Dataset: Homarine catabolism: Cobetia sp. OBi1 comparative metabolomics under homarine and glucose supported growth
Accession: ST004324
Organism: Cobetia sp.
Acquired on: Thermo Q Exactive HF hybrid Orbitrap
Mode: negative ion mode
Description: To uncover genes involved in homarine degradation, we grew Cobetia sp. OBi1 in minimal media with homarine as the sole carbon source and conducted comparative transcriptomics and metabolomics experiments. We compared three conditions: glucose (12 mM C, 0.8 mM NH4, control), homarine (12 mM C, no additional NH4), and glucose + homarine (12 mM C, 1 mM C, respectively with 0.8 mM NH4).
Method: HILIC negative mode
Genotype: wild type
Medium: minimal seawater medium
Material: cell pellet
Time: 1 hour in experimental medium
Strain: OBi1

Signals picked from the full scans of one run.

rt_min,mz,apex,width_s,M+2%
4.24,162.078,7.1e4,10,-
4.24,133.040,5.5e4,7,-
4.24,138.030,4.7e4,7,-
4.24,126.534,4.3e4,8,-
4.24,173.046,4.0e4,8,-
4.25,276.799,1.5e5,18,-
4.25,336.327,1.2e5,230,-
4.25,248.582,3.9e4,8,-
4.27,211.882,8.4e4,19,-
4.27,165.018,5.0e4,10,-
4.29,66.008,2.6e5,6,-
4.29,110.035,2.6e5,9,-
4.29,82.029,2.1e5,7,-
4.29,97.040,1.5e5,9,-
4.29,126.930,1.1e5,17,-
4.29,67.029,1.1e5,34,-
4.29,108.019,1.0e5,7,-
4.29,84.019,7.8e4,7,-
4.29,160.062,7.4e4,8,-
4.29,161.082,6.9e4,7,-
4.29,648.222,5.6e4,22,-
4.29,299.875,5.0e4,11,-
4.30,95.024,2.3e5,11,-
4.30,157.051,2.0e5,9,-
4.30,186.078,1.8e5,7,-
4.30,163.062,1.5e5,5,-
4.30,150.066,1.5e5,7,-
4.30,108.055,1.2e5,8,-
4.30,138.066,1.2e5,4,-
4.30,126.535,8.5e4,7,-
4.30,152.046,5.0e4,7,-
4.32,141.000,2.4e5,41,-
4.32,61.017,1.6e5,11,-
4.32,61.027,9.2e4,20,-
4.32,127.275,7.8e4,22,-
4.32,61.009,5.0e4,15,-
4.34,380.714,2.9e5,15,-
4.34,214.080,2.4e5,43,-
4.34,171.067,2.4e5,15,-
4.34,212.018,1.0e5,23,-
4.34,93.019,9.8e4,9,-
4.34,148.112,8.6e4,33,-
4.34,648.254,8.3e4,21,-
4.34,157.011,8.0e4,24,-
4.34,212.877,7.4e4,21,-
4.34,227.098,7.3e4,17,-
4.34,146.024,6.3e4,32,-
4.34,301.870,5.3e4,21,-
4.34,142.899,4.8e4,17,-
4.34,265.157,3.4e4,4,-
4.35,61.036,6.8e4,42,-
4.37,84.008,2.9e5,530,-
4.37,61.115,2.4e5,27,-
4.37,140.993,1.3e5,199,-
4.37,117.091,7.5e4,17,-
4.37,433.919,5.4e4,14,-
4.37,189.900,4.7e4,13,-
4.37,120.030,4.4e4,15,-
4.38,226.830,2.7e5,19,-
4.38,327.907,1.1e5,13,-
4.38,129.018,4.2e4,15,-
4.40,91.021,2.2e5,141,-
4.40,61.027,8.6e4,18,-
4.40,227.094,7.4e4,22,-
4.40,94.996,4.7e4,88,-
4.42,180.090,2.5e5,32,-
4.42,445.642,2.3e5,29,-
4.42,63.991,1.2e5,17,-
4.42,146.965,1.1e5,12,-
4.42,212.132,7.7e4,29,-
4.42,88.039,4.4e4,4,-
4.43,261.096,2.1e5,37,-
4.43,438.808,1.1e5,25,-
4.43,255.088,5.0e4,21,-
4.45,217.836,1.8e5,37,-
4.45,148.051,1.7e5,5,-
4.45,68.024,7.6e4,12,-
4.45,116.024,6.6e4,14,-
4.45,440.806,4.5e4,22,-
4.45,258.081,4.4e4,21,-
4.45,110.043,4.3e4,17,-
4.45,160.910,3.4e4,14,-
4.47,211.277,6.0e4,41,-
4.47,126.535,5.0e4,11,-
4.47,62.984,4.6e4,11,-
4.47,91.039,3.9e4,15,-
4.47,95.984,3.4e4,17,-
4.47,98.955,3.3e4,16,-
4.48,399.990,5.6e4,16,-
4.48,99.044,5.3e4,11,-
4.48,146.097,4.1e4,25,-
4.50,270.812,2.3e5,21,-
4.50,313.931,4.7e4,25,-
4.50,110.024,4.5e4,9,-
4.50,241.217,3.2e4,6,-
4.52,214.080,2.4e5,36,-
4.52,66.008,1.5e5,9,-
4.52,76.987,1.5e5,9,-
4.52,69.008,9.0e4,12,-
4.52,228.070,8.3e4,30,-
4.52,181.096,6.9e4,32,-
4.52,93.019,6.0e4,5,-
4.52,355.057,4.0e4,9,-
4.52,146.035,3.3e4,8,-
4.53,395.005,1.1e5,16,-
4.55,265.157,3.4e4,12,-
4.57,108.019,8.7e4,9,-
4.57,108.056,8.2e4,34,-
4.57,84.019,6.2e4,6,-
4.57,93.019,4.4e4,7,-
4.57,242.052,4.0e4,44,-
4.57,99.008,3.9e4,184,-
4.57,326.056,3.4e4,14,-
4.58,61.998,1.4e5,24,-
4.58,103.014,3.1e4,16,-
4.60,212.134,5.8e4,16,-
4.60,332.062,4.5e4,17,-
4.61,538.172,1.4e5,24,-
4.61,330.089,6.1e4,16,-
4.61,248.582,3.7e4,16,-
4.61,337.330,3.5e4,6,-
4.63,119.060,3.7e4,7,-
4.65,534.189,4.8e4,18,-
4.65,257.239,3.1e4,10,-
4.66,261.960,1.9e5,14,-
4.66,317.080,9.1e4,23,-
4.66,249.970,6.5e4,137,-
4.66,93.019,3.9e4,9,-
4.66,134.017,3.4e4,22,-
4.68,307.052,4.3e4,19,-
4.68,448.041,3.5e4,35,-
4.70,267.093,1.2e5,26,-
4.70,350.072,8.6e4,18,-
4.70,117.055,4.2e4,8,-
4.70,134.075,3.4e4,32,-
4.70,269.249,3.4e4,10,-
4.71,312.095,2.3e5,29,-
4.71,533.186,1.9e5,21,-
4.71,334.070,1.9e5,22,-
4.71,133.051,1.9e5,23,-
4.71,138.034,1.9e5,30,-
4.71,148.051,1.5e5,10,-
4.71,111.023,1.0e5,21,-
4.71,473.282,8.4e4,53,-
4.71,61.027,7.4e4,15,-
4.71,272.078,6.4e4,28,-
4.71,220.998,5.6e4,22,-
4.71,107.037,4.1e4,11,-
4.73,197.042,2.3e5,22,-
4.73,178.081,2.2e5,33,-
4.73,135.097,1.6e5,36,-
4.73,288.072,1.3e5,32,-
4.73,302.066,1.0e5,13,-
4.73,127.050,4.7e4,21,-
4.73,328.064,3.6e4,8,-
4.74,404.034,1.0e5,27,-
4.74,293.057,6.2e4,24,-
4.74,304.064,3.1e4,19,-
4.76,163.062,1.7e5,12,-
4.76,131.035,1.4e5,13,-
4.76,121.040,8.9e4,31,-
4.76,149.046,8.5e4,7,-
4.76,110.043,6.7e4,5,-
4.76,477.177,4.9e4,23,-
4.76,173.046,4.5e4,15,-
4.76,174.078,4.5e4,11,-
4.76,184.062,3.8e4,6,-
4.76,110.024,3.1e4,8,-
4.78,409.019,4.9e4,21,-
4.78,158.016,3.2e4,48,-
4.78,575.815,3.1e4,18,-
4.79,241.217,4.0e4,115,-
4.81,218.103,2.1e5,64,-
4.81,149.076,1.0e5,47,-
4.82,185.154,3.0e4,28,-
4.84,61.002,1.4e5,8,-
4.84,227.090,5.5e4,17,-
4.84,202.028,4.7e4,22,-
4.84,159.011,3.3e4,39,-
4.87,74.990,4.9e4,15,-
4.87,170.996,4.7e4,34,-
4.89,121.051,2.0e5,8,-
4.89,90.009,1.1e5,7,-
4.89,255.099,8.7e4,27,-
4.89,144.056,8.6e4,17,-
4.89,89.013,6.1e4,13,-
4.94,76.987,1.1e5,5,-
4.96,145.051,2.3e5,4,-
4.96,147.044,5.3e4,15,-
4.96,272.883,4.5e4,20,-
4.96,110.024,3.2e4,4,-
4.97,99.925,3.0e4,13,-
5.00,155.946,4.1e4,31,-
5.02,61.002,1.9e5,3,-
5.02,104.042,1.1e5,43,-
5.04,136.051,2.8e5,4,-
5.04,120.056,2.8e5,4,-
5.04,121.051,2.6e5,4,-
5.04,105.045,2.5e5,4,-
5.04,82.029,2.4e5,5,-
5.04,133.051,2.4e5,5,-
5.04,163.062,2.2e5,4,-
5.04,130.040,2.1e5,4,-
5.04,122.035,2.0e5,4,-
5.04,123.055,2.0e5,5,-
5.04,95.024,2.0e5,5,-
5.04,124.051,1.8e5,5,-
5.04,148.051,1.8e5,6,-
5.04,97.040,1.8e5,5,-
5.04,134.035,1.8e5,8,-
5.04,118.040,1.6e5,5,-
5.04,159.067,1.6e5,4,-
5.04,150.066,1.6e5,5,-
5.04,131.035,1.6e5,15,-
5.04,171.067,1.5e5,4,-
5.04,186.078,1.4e5,4,-
5.04,138.066,1.4e5,4,-
5.04,108.019,1.2e5,4,-
5.04,173.083,1.1e5,8,-
5.04,96.056,1.1e5,5,-
5.04,65.997,1.1e5,5,-
5.04,108.056,1.1e5,5,-
5.04,107.024,1.0e5,5,-
5.04,177.077,9.9e4,5,-
5.04,146.071,9.7e4,6,-
5.04,162.066,9.6e4,8,-
5.04,174.078,8.5e4,3,-
5.04,189.077,8.4e4,10,-
5.04,116.024,7.3e4,6,-
5.04,185.082,5.9e4,25,-
5.04,200.094,5.7e4,7,-
5.04,148.062,4.4e4,7,-
5.04,173.046,4.0e4,5,-
5.04,201.078,3.9e4,11,-
5.04,138.030,3.5e4,15,-
5.04,191.093,3.0e4,8,-
5.05,81.045,2.8e5,5,-
5.05,76.987,2.6e5,4,-
5.05,110.035,2.4e5,5,-
5.05,111.055,2.3e5,5,-
5.05,66.008,2.2e5,3,-
5.05,99.019,1.9e5,5,-
5.05,157.051,1.4e5,8,-
5.05,69.008,1.2e5,4,-
5.05,134.071,1.1e5,5,-
5.05,232.924,1.1e5,19,-
5.05,175.062,1.0e5,5,-
5.05,67.029,1.0e5,5,-
5.05,135.067,9.3e4,7,-
5.05,93.008,8.5e4,5,-
5.05,84.019,8.5e4,4,-
5.05,68.024,7.8e4,3,-
5.05,125.035,6.5e4,7,-
5.05,93.020,6.0e4,11,-
5.05,187.062,5.6e4,4,-
5.05,125.899,5.5e4,23,-
5.05,292.892,5.0e4,20,-
5.05,135.055,4.8e4,12,-
5.05,112.039,4.6e4,16,-
5.05,123.027,4.0e4,31,-
5.05,165.077,3.6e4,6,-
5.05,123.019,3.4e4,40,-
5.05,133.040,3.3e4,9,-
5.07,172.121,7.4e4,25,-
5.07,134.972,3.0e4,17,-
5.07,139.975,3.0e4,4,-
5.08,174.954,8.2e4,30,-
5.08,310.902,7.9e4,22,-
5.08,292.192,6.1e4,13,-
5.08,61.027,5.3e4,18,-
5.08,99.044,4.5e4,61,-
5.08,195.905,3.5e4,21,-
5.08,120.030,3.1e4,18,-
5.10,194.905,1.8e5,31,-
5.10,173.957,1.2e5,33,-
5.10,208.934,5.0e4,15,-
5.12,129.030,3.1e4,27,-
5.13,94.962,4.3e4,96,-
5.15,123.901,1.3e5,27,-
5.16,258.921,4.1e4,30,-
5.16,117.055,3.5e4,50,-
5.16,248.582,3.1e4,13,-
5.18,61.017,1.4e5,18,-
5.18,95.983,8.9e4,34,-
5.18,212.131,6.2e4,56,-
5.18,336.899,4.0e4,29,-
5.19,88.039,9.3e4,62,-
5.19,212.016,5.6e4,16,-
5.21,217.836,3.1e4,11,-
5.24,61.001,1.9e5,9,-
5.24,185.056,5.4e4,28,-
5.25,133.051,2.8e5,13,-
5.25,105.045,2.3e5,4,-
5.25,90.009,1.2e5,14,-
5.25,210.078,4.1e4,6,-
5.25,133.059,3.9e4,14,-
5.25,98.955,3.5e4,43,-
5.25,109.941,3.3e4,53,-
5.27,231.044,8.1e4,34,-
5.27,103.998,3.4e4,131,-
5.28,185.083,5.1e4,12,-
5.30,111.055,2.8e5,9,-
5.30,148.051,2.8e5,4,-
5.30,163.062,2.8e5,4,-
5.30,110.035,2.7e5,9,-
5.30,130.040,2.6e5,6,-
5.30,147.067,2.4e5,4,-
5.30,66.009,2.4e5,4,-
5.30,118.040,2.3e5,6,-
5.30,159.067,2.2e5,4,-
5.30,157.051,2.2e5,6,-
5.30,138.066,1.9e5,9,-
5.30,171.067,1.9e5,6,-
5.30,150.066,1.9e5,18,-
5.30,122.035,1.7e5,6,-
5.30,186.078,1.7e5,7,-
5.30,107.024,1.7e5,4,-
5.30,93.008,1.6e5,8,-
5.30,177.077,1.5e5,4,-
5.30,108.056,1.4e5,4,-
5.30,172.062,1.4e5,5,-
5.30,96.056,1.4e5,6,-
5.30,116.024,1.4e5,9,-
5.30,67.029,1.3e5,7,-
5.30,134.071,1.3e5,10,-
5.30,175.062,1.3e5,7,-
5.30,149.046,1.2e5,6,-
5.30,162.067,1.2e5,11,-
5.30,189.077,1.0e5,6,-
5.30,135.067,9.8e4,12,-
5.30,161.082,9.0e4,12,-
5.30,161.046,8.5e4,4,-
5.30,123.067,8.3e4,12,-
5.30,162.078,7.5e4,13,-
5.30,107.037,7.4e4,8,-
5.30,184.062,7.2e4,14,-
5.30,225.089,6.9e4,12,-
5.30,202.073,6.8e4,10,-
5.30,165.077,6.3e4,14,-
5.30,80.024,5.6e4,6,-
5.30,183.067,5.1e4,17,-
5.30,190.073,5.0e4,16,-
5.30,216.089,4.8e4,17,-
5.30,199.073,4.7e4,7,-
5.30,139.050,4.6e4,17,-
5.30,191.093,4.5e4,10,-
5.30,142.040,4.5e4,25,-
5.30,188.057,4.4e4,9,-
5.30,84.027,4.3e4,34,-
5.30,174.066,3.8e4,11,-
5.32,97.998,5.7e4,31,-
5.32,133.040,5.2e4,13,-
5.32,146.035,4.8e4,18,-
5.33,146.071,1.1e5,11,-
5.33,144.056,9.9e4,13,-
5.33,130.050,8.9e4,45,-
5.33,94.040,6.4e4,12,-
5.33,200.094,5.8e4,26,-
5.33,120.019,3.4e4,22,-
5.33,241.073,3.2e4,10,-
5.35,123.901,1.4e5,19,-
5.36,121.051,3.1e5,9,-
5.36,123.055,2.7e5,5,-
5.36,82.029,2.6e5,10,-
5.36,131.035,2.3e5,5,-
5.36,122.035,2.0e5,4,-
5.36,76.003,1.6e5,5,-
5.36,108.019,1.4e5,8,-
5.36,69.008,1.4e5,8,-
5.36,121.040,1.1e5,12,-
5.36,189.078,9.7e4,5,-
5.36,74.024,9.3e4,7,-
5.36,198.078,8.8e4,12,-
5.36,89.013,8.7e4,12,-
5.36,84.019,8.2e4,15,-
5.36,174.078,6.8e4,9,-
5.36,98.035,4.9e4,13,-
5.36,138.030,4.5e4,27,-
5.36,173.046,4.4e4,15,-
5.36,152.046,4.3e4,15,-
5.36,115.014,3.6e4,53,-
5.36,164.057,3.3e4,6,-
5.36,93.019,3.3e4,19,-
5.38,265.157,4.3e4,62,-
5.38,269.249,3.6e4,24,-
5.39,144.975,8.2e4,51,-
5.39,227.088,4.1e4,41,-
5.39,164.046,3.6e4,9,-
5.39,326.188,3.3e4,21,-
5.42,61.036,5.6e4,42,-
5.44,103.014,3.1e4,21,-
5.45,403.063,5.6e4,6,-
5.47,248.582,3.4e4,16,-
5.48,164.082,3.9e4,19,-
5.50,61.027,5.8e4,29,-
5.50,312.172,3.6e4,18,-
5.50,294.179,3.1e4,26,-
5.53,169.097,1.4e5,62,-
5.53,366.146,5.4e4,23,-
5.54,176.032,5.6e4,35,-
